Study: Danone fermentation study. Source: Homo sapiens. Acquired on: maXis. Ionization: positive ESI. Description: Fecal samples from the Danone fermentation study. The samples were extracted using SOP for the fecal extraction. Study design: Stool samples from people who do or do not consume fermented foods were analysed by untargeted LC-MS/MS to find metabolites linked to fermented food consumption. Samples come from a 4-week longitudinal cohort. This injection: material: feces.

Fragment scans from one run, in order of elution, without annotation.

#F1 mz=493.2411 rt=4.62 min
strong (>30%): 493.2424
medium (5-30%): 491.2915
weak (<5%): 118.0857 123.0747 163.1124 166.8265 211.1015 221.9019 223.1183 279.1038 279.1435 337.1061 347.1752 357.6779 384.2063 389.1025 438.3069 442.6898 475.2948 483.2357 490.2478 491.3820

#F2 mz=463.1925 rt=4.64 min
strong (>30%): 463.1946
medium (5-30%): 105.0359 143.1056 240.1016 286.1638 287.1490 308.1859 461.2889
weak (<5%): 111.0810 115.0371 123.0444 132.0457 139.1084 147.1109 165.1281 203.1076 239.9790 305.1642 371.0848 419.1793 460.2831 461.2319

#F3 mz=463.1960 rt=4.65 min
strong (>30%): 463.1958
medium (5-30%): 266.1761 461.2159 461.2765
weak (<5%): 81.0316 105.0680 147.0750 170.0034 193.0918 213.1649 227.0208 233.0775 249.0866 251.1749 267.0603 299.3752 336.1231 338.1174 355.2630 362.2671 427.2694 440.8149

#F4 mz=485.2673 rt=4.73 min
strong (>30%): 162.1112 485.2650
medium (5-30%): 133.0983 160.9605 162.0873 163.1122 173.1369 175.1474 201.0431 215.0265 365.1869 423.2784 426.1950 441.3035 483.2514
weak (<5%): 83.8963 175.1016 247.0526 285.0754 342.1714 366.2729 482.2745

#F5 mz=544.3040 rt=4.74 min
strong (>30%): 162.1116
medium (5-30%): 163.1130 337.1043 485.2311 486.2290 544.3024
weak (<5%): 82.9960 149.0983 175.0712 191.1353 233.0743 280.1764 282.0608 333.1714 338.1024 341.1839 353.2003 383.2021 384.6580 385.2116 507.4967 511.3218

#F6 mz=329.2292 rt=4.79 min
strong (>30%): 98.9819 149.0589 329.2265
medium (5-30%): 81.0688 90.9096 91.0511 97.0631 99.0831 105.0312 131.0830 135.0731 149.0211 166.9300 174.1452 176.9884 179.0073 256.8271 259.1963 265.2139 293.2095 311.2187 327.2566

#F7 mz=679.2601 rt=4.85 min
strong (>30%): 337.1036 365.1360
medium (5-30%): 338.1087 366.1393
weak (<5%): 110.0995 134.1525 165.0623 179.0497 193.0911 196.0312 307.1125 326.6635 365.0592 367.1458 367.8797 385.1845 444.2432 469.2080 509.1352 531.1333 618.2595 677.3860

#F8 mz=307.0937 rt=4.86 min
strong (>30%): 307.0946
medium (5-30%): 99.0761 305.1748
weak (<5%): 87.0374 125.0918 139.0730 154.9410 161.9909 165.0865 177.9627 180.0999 182.1154 187.1142 208.0989 219.0153 250.1149 265.1147 284.1642 286.1198 290.2178 291.2046 295.1168

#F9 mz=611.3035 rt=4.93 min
strong (>30%): 611.3053
medium (5-30%): 131.0690 143.1080 423.2011 437.2137 609.3301
weak (<5%): 159.1174 187.1007 211.0836 219.1177 234.1069 267.1553 312.1183 313.1552 381.1361 399.2653 424.2001 499.7675 556.1957 591.3254 593.3400 608.3276

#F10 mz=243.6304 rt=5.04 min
strong (>30%): 117.0676 127.9912 136.9333 137.0918 137.1338 140.9195 143.0024 177.0917 188.0751 193.0527 201.0871 207.1435 207.1797 214.1148 215.0496 223.1012 227.2001 232.0988 232.1242 242.1113

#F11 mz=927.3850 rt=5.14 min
strong (>30%): 923.0112 927.3855
medium (5-30%): 165.0939 305.1924 306.1747 365.2079 425.2435 437.1964 567.2448 628.2677 678.9908 747.3093 790.9910 807.3378 867.3671 868.3649 869.3702 869.4133 924.0163
weak (<5%): 632.2783 687.3004 808.3347

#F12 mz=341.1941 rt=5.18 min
strong (>30%): 105.0305 163.0752 339.1096 341.1905
medium (5-30%): 95.0855 149.0587 221.1893 323.2274 339.1621 339.1897
weak (<5%): 122.0741 124.1198 125.0918 180.1794 189.1192 199.1496 210.0175 212.7614 269.1530 301.8705 332.1539 339.2454

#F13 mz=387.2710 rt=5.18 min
strong (>30%): 387.2724
medium (5-30%): 76.0741 119.0841 127.1116 143.1053 147.1174 149.0992 151.0096 169.0972 193.0435 197.0080 249.1613 263.1783 291.2010 300.1720 310.2146 316.1534 342.2459 367.2585 369.1389 385.1371 385.2050

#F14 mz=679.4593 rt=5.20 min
strong (>30%): 365.1356 679.4629
medium (5-30%): 337.1019 338.1071 366.1367 367.1416
weak (<5%): 335.2058 336.2025 353.2674 359.2294 363.1158 364.2574 365.0516 365.2585 392.4447 439.1638 439.2709 464.7384 488.0857 499.2664 581.9486 677.4211

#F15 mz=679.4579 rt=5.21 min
strong (>30%): 337.1035 365.1353 679.4634
medium (5-30%): 338.1050 366.1360 676.4030 677.4594
weak (<5%): 166.1172 226.0884 251.0797 303.1853 335.2276 339.1104 339.2589 365.2260 367.1416 407.1763 420.1082 499.9211 524.6600 659.4606 676.4470

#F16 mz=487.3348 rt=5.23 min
strong (>30%): 95.0838 107.0802 121.0984 133.1035 146.0949 147.0757 173.0250 175.1514 178.9855 203.1153 242.1371 314.1871 333.1430 349.2407 353.0909 353.2503 415.7016 438.0932 445.2694 469.2650 484.3131 485.2801

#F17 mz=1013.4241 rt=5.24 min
strong (>30%): 1013.4224
medium (5-30%): 193.1009 273.1559 321.1865 357.2829 391.2242 534.2532 653.2816 713.3170 773.3304 833.3522 893.3831 953.3916 954.4004 1010.4698 1010.6162
weak (<5%): 141.0710 155.0823 169.1042 185.0811 349.2137 593.2827

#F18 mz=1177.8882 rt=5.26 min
strong (>30%): 357.2787 785.5941
medium (5-30%): 339.2678 358.2821 375.2891 786.5974 787.6010
weak (<5%): 175.1475 195.1379 215.1792 221.1530 229.1952 243.2103 247.1688 261.1848 275.2004 321.2574 340.2711 359.2851 376.2924 393.3006 767.5810

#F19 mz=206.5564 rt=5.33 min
strong (>30%): 105.0328
medium (5-30%): 95.0478 124.0848 139.0767 165.1147 170.9921 178.9980 195.0116 195.0488 197.0121 204.0522
weak (<5%): 84.9569 100.9887 103.0424 107.0380 125.9868 145.0268 147.1126 149.0982 183.0205 185.0292 194.9705

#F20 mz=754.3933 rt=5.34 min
strong (>30%): 299.2572 440.2771
medium (5-30%): 149.0573 268.2634 300.2592 337.1083 379.2214 422.2642 441.2084 441.2804 442.2073
weak (<5%): 198.0493 216.0599 338.1078 373.2284 380.2339 397.6756 423.2678 437.1967 440.1792 442.0930 442.2791

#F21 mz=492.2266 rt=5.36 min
strong (>30%): 334.0960
medium (5-30%): 105.0325 149.0584 197.0085 215.0221 335.0998 475.1039
weak (<5%): 150.0641 160.9901 179.0027 180.0051 184.0752 198.0145 267.0604 336.0920 357.2776 358.2880 371.0831 373.2324 389.0921 390.0965 476.1076

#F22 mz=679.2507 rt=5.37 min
strong (>30%): 337.1041 365.1357
medium (5-30%): 338.1048 366.1395
weak (<5%): 111.0577 149.0576 255.0024 285.0371 299.2634 334.0986 337.2736 339.1206 361.2310 367.1420 399.0745 415.2841 471.2629 505.2869 664.2763 677.3464 677.4423

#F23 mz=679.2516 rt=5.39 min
strong (>30%): 337.1028 365.1352
medium (5-30%): 338.1057 366.1362
weak (<5%): 149.0572 338.0734 339.1082 363.1244 363.1889 366.0770 367.1382 677.4424

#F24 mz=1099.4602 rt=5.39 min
strong (>30%): 1099.4569
medium (5-30%): 145.1004 207.1179 247.1451 537.2822 859.3808 865.8345 909.8109 979.4136 980.4079 980.4471 1039.4419
weak (<5%): 299.1790 418.2378 469.0474 477.2646 567.3033 675.3376 732.6818 785.3936 1030.6158 1040.4414

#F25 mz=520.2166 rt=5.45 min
strong (>30%): 149.0581 184.0723
medium (5-30%): 150.0602 185.0753 193.0840 205.0897 293.1054 294.1082 343.3229 517.2534 517.3055 517.3471 518.2639 518.3015 518.3733 520.2096
weak (<5%): 335.1529 338.1261 354.9225 358.2769 431.1523 503.3340

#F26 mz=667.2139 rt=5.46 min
strong (>30%): 337.1040
medium (5-30%): 233.0779 338.1093 339.2487 353.0979 373.2251
weak (<5%): 234.0780 337.2314 339.1118 354.1006 355.2142 371.2009 391.2372 664.3502 665.3412 665.4666

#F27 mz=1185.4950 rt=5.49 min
strong (>30%): 1185.4978
medium (5-30%): 563.3023 1005.4555 1065.4521 1066.4691 1067.4565 1125.4678 1126.4796
weak (<5%): 155.0761 183.1148 199.0975 343.1953 365.2193 381.9865 383.2318 425.2384 484.2857 575.4706 652.0886 781.2960 885.3885 1181.5654

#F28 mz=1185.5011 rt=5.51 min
strong (>30%): 1185.4976
medium (5-30%): 247.1481 443.2633 765.3605 945.4279 946.4013 1005.4276 1006.4227 1065.4561 1125.4646 1126.4691 1127.4967
weak (<5%): 170.1070 236.1466 253.1629 337.1053 563.3013 706.3171 885.3079 1050.4553 1066.4601 1067.4630

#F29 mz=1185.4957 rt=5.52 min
strong (>30%): 1185.4983
medium (5-30%): 165.0650 171.1181 563.2917 1065.4611 1066.4640 1125.4620
weak (<5%): 167.1069 169.0924 179.0828 503.3180 837.4347 886.3911 945.3994 946.4062 947.4182 1005.4293 1006.4153 1006.4525 1007.4485 1126.4897 1181.5411

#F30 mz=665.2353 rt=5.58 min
strong (>30%): 337.1030 351.1195
medium (5-30%): 338.1045 352.1223
weak (<5%): 205.1683 242.2790 306.6897 308.3562 337.0438 339.1142 348.2214 351.0277 351.8142 353.0161 353.1098 354.1675 389.1821 489.7117 514.0922 662.3693 663.3417 663.4222

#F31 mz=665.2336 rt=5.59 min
strong (>30%): 337.1052 351.1189
medium (5-30%): 338.1090 352.1215
weak (<5%): 111.0795 119.0847 166.0509 172.9437 174.0931 335.1282 337.0339 352.0764 353.0826 353.1315 645.4415 661.4299 663.3576

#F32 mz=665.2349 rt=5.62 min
strong (>30%): 337.1032 351.1194
medium (5-30%): 338.1074 352.1223
weak (<5%): 187.1222 267.2162 322.0959 335.1820 335.2293 339.1097 349.2014 351.0688 353.1358 439.0701 459.2135 547.4190 609.2764 648.8766 662.3417 662.4092 663.4117 663.4423

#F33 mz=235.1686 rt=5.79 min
strong (>30%): 235.1707
medium (5-30%): 118.9806 137.0930 165.1292 176.0808 179.1050 180.1184 210.0700 212.0424 219.0212 219.2041 220.0470
weak (<5%): 160.1264 211.9415 213.9245 217.0741 217.1426 227.9835

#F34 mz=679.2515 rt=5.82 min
strong (>30%): 337.1040 365.1355
medium (5-30%): 338.1076 366.1372
weak (<5%): 317.1801 335.1860 335.2157 339.1068 367.1372 677.3351

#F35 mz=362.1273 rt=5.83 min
strong (>30%): 163.0742
medium (5-30%): 105.0321 164.0783 362.1269
weak (<5%): 160.9904 165.0791 178.9994 197.0125 215.0227

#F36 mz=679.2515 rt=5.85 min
strong (>30%): 337.1042 365.1347
medium (5-30%): 338.1074 366.1383
weak (<5%): 335.2192 339.1109 365.0893 367.1403 676.3992 676.9136 677.4068

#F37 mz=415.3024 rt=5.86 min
strong (>30%): 415.3030
medium (5-30%): 134.0223 149.0582 413.2722
weak (<5%): 114.0921 115.0339 132.0798 140.1139 142.9430 149.1362 150.0734 162.1375 168.1006 178.0499 214.9279 253.0846 287.0988 309.1751 350.0767 399.3191 401.2538 413.2223

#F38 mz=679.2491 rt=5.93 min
strong (>30%): 337.1035 365.1350
medium (5-30%): 338.1063 366.1382
weak (<5%): 335.2189 337.0477 337.2012 339.1154 362.1298 367.1409

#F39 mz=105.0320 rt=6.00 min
strong (>30%): 105.0320
medium (5-30%): 77.0361 95.0478
weak (<5%): 94.0399 96.0505

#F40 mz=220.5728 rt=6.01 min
strong (>30%): 105.0327 209.0608 215.0213
medium (5-30%): 95.0460 106.0353 149.0986 150.9846 160.9897 161.0947 163.0773 179.0005 180.0144 191.0511 197.0092 209.2512 218.0677
weak (<5%): 78.0397 95.0842 107.0414 121.0661 145.0610 179.1277

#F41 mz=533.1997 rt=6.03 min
strong (>30%): 362.1271
medium (5-30%): 105.0323 163.0742 363.1314 399.1104 503.1380 504.1431
weak (<5%): 160.9900 164.0769 179.0010 197.0131 215.0226 301.1101 319.0490 364.1248 381.1002 400.1143 521.1491 522.1515

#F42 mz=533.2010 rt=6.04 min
strong (>30%): 362.1277
medium (5-30%): 105.0315 163.0738 215.0231 301.1099 363.1316 399.1106 503.1382 521.1477
weak (<5%): 164.0777 178.9999 197.0114 249.0950 319.0490 362.0700 364.1284 381.0987 504.1380 505.1463 522.1495 531.3688

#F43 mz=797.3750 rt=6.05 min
strong (>30%): 365.1381 455.2232 793.4755 793.9798 794.4791
medium (5-30%): 133.0848 134.0911 165.0885 180.0946 199.1237 366.1395 456.2407 457.3519 479.0696 793.9000 794.9854 795.0395
weak (<5%): 89.0550 163.0793 452.3144 697.3561 795.4102

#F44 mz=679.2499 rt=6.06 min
strong (>30%): 337.1049 365.1351
medium (5-30%): 338.1086 366.1382
weak (<5%): 89.0580 102.0661 133.0858 165.0919 177.1124 291.2307 337.2047 367.1419 676.0842 676.4125

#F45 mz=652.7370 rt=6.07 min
strong (>30%): 89.0575 133.0850 163.0746 177.1109 188.1017 210.1124 221.1376 232.1302 247.2025 337.1018 407.2074 451.2442 495.2578 650.7507 651.0925 652.7348
medium (5-30%): 85.0998 166.0920 265.1623 365.1253 646.7267 649.4534

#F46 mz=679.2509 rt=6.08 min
strong (>30%): 337.1033 365.1357
medium (5-30%): 338.1069 366.1382
weak (<5%): 89.0596 133.0844 144.0769 177.1104 188.1042 243.1501 291.2285 337.2025 367.1453

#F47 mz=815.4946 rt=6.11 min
strong (>30%): 813.0133 813.5126 815.4902
medium (5-30%): 89.0578 133.0839 291.2308
weak (<5%): 87.0431 131.0696 144.0762 166.0892 177.1108 221.1361 247.2037 309.1899 335.2612 365.1389 407.2023 451.2293 804.4931 811.5508 812.4788 813.9441

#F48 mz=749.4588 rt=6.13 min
strong (>30%): 746.9720 747.4711 749.4490
medium (5-30%): 89.0578 133.0846 177.1107 359.2929
weak (<5%): 121.0628 131.0682 144.0766 166.0887 175.0950 199.1270 221.1358 247.2066 265.1674 291.2306 407.2014 451.2286 738.4540 738.9644 746.4385

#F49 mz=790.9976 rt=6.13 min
strong (>30%): 790.9992
medium (5-30%): 85.0997 87.0412 89.0578 121.0638 133.0838 165.0893 177.1116 221.1380 243.1513 247.2047 265.1627 291.2300 407.2035 451.2345 451.2665 782.4848 782.9849 787.4238 788.5234 789.0198
weak (<5%): 780.5076

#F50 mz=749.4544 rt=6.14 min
strong (>30%): 359.2945 746.9731 747.4721 749.4505
medium (5-30%): 89.0583 133.0846 177.1118 195.1365 323.2741 341.2814 360.2985
weak (<5%): 135.1152 149.1307 163.1466 177.1641 209.1524 221.1396 223.1687 247.2053 249.1849 263.1989 291.2312

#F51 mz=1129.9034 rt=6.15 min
strong (>30%): 359.2943 753.6030
medium (5-30%): 341.2835 360.2977 735.5936 736.5964 754.6072 755.6102
weak (<5%): 135.1157 149.1314 163.1471 177.1631 195.1374 209.1533 223.1681 245.2256 249.1844 263.1998 323.2726 342.2867 361.3008 717.5804

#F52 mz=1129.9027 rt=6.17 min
strong (>30%): 359.2946 753.6037
medium (5-30%): 341.2837 360.2975 735.5926 754.6049
weak (<5%): 135.1161 149.1315 163.1480 177.1632 181.1220 195.1378 209.1535 223.1690 245.2262 249.1843 263.2011 323.2726 342.2872 361.3014 736.5976 755.6110

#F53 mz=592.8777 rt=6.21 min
strong (>30%): 89.0578 133.0851 177.1123 592.8796
medium (5-30%): 85.0990 121.0625 147.0797 165.0873 166.0929 199.1267 221.1358 243.1512 247.2028 291.2314 311.2049 377.2465 407.2055 581.8869 584.3644 584.8687 590.3964 590.9047

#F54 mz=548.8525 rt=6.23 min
strong (>30%): 89.0576 133.0849 177.1115 540.3373 540.8427 548.8497
medium (5-30%): 85.0993 121.0629 127.1463 163.0768 247.2044 254.1450 276.1606 291.2309 298.1664 333.2131 337.1081 407.2052 477.2681 477.7724 495.2540 547.3294

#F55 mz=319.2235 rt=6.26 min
strong (>30%): 319.2240
weak (<5%): 81.0687 85.0891 85.0991 89.0592 99.1224 106.0386 124.0331 133.0882 137.1340 145.0966 150.0638 151.0945 154.9384 183.0758 226.1122 265.2483 267.1790 271.8954 279.1375 297.6834 317.1667

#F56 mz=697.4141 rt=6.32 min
strong (>30%): 697.4123
medium (5-30%): 379.1544 380.1632 639.4033 694.4695 695.4245
weak (<5%): 133.0823 137.1346 177.1091 224.1142 238.1179 261.2187 279.2278 337.1052 337.1958 338.0303 542.7208 611.2899 629.3812 640.4127 693.4397 695.3904

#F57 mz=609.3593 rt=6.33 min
strong (>30%): 609.3607
medium (5-30%): 551.3584 606.4196 607.3837
weak (<5%): 89.0583 133.0987 140.0836 183.1008 213.0666 229.0676 235.1170 241.2137 248.2127 297.2471 319.2248 337.1047 420.9191 431.2866 431.3517 445.3710 523.2533 552.3608

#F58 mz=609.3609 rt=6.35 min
strong (>30%): 609.3598
medium (5-30%): 607.3827
weak (<5%): 89.0461 89.0582 95.0528 133.0854 165.0925 177.1112 231.1725 248.2062 267.1581 268.1871 273.1024 302.1451 337.0976 402.9047 431.3421 440.7626 445.3632 551.3575 552.3542 606.4174

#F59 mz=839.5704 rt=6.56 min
strong (>30%): 839.5714
weak (<5%): 133.0860 835.6196 836.6227 837.5686 837.6207

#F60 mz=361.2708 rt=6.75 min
strong (>30%): 163.0756 361.2704
medium (5-30%): 105.0324
weak (<5%): 111.8414 136.1186 147.0292 164.0845 173.0476 187.1531 197.8653 215.0962 226.2099 230.0646 238.1990 277.0903 283.1185 303.2275 322.2802 323.2146 343.2999 359.2398 359.2617

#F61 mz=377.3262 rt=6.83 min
strong (>30%): 89.0582 133.0849 195.1212 377.3273
medium (5-30%): 85.0993 107.0701 113.1296 151.0965 177.1114 183.2109 196.1253
weak (<5%): 87.0416 97.1002 99.1135 111.1141 127.1460 128.1505 134.0898 227.2373 271.2616 333.3004 375.2496

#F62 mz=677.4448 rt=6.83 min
strong (>30%): 337.1057 365.1378 677.4486
medium (5-30%): 338.1064 366.1358 619.4397 675.4778
weak (<5%): 149.0640 154.0205 227.1272 271.1031 311.2560 349.1631 355.2849 364.1252 365.0783 399.3108 404.7216 437.2370 620.4366 674.4745 675.3439

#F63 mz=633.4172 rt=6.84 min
strong (>30%): 633.4235
medium (5-30%): 575.4104 630.2342 631.2412
weak (<5%): 177.1144 260.1001 291.3387 330.7132 339.1569 370.2076 410.1273 415.2635 476.3222 498.6716 576.4078 593.3175 606.0341 629.2455 630.3895 630.4411 631.3416 631.4179
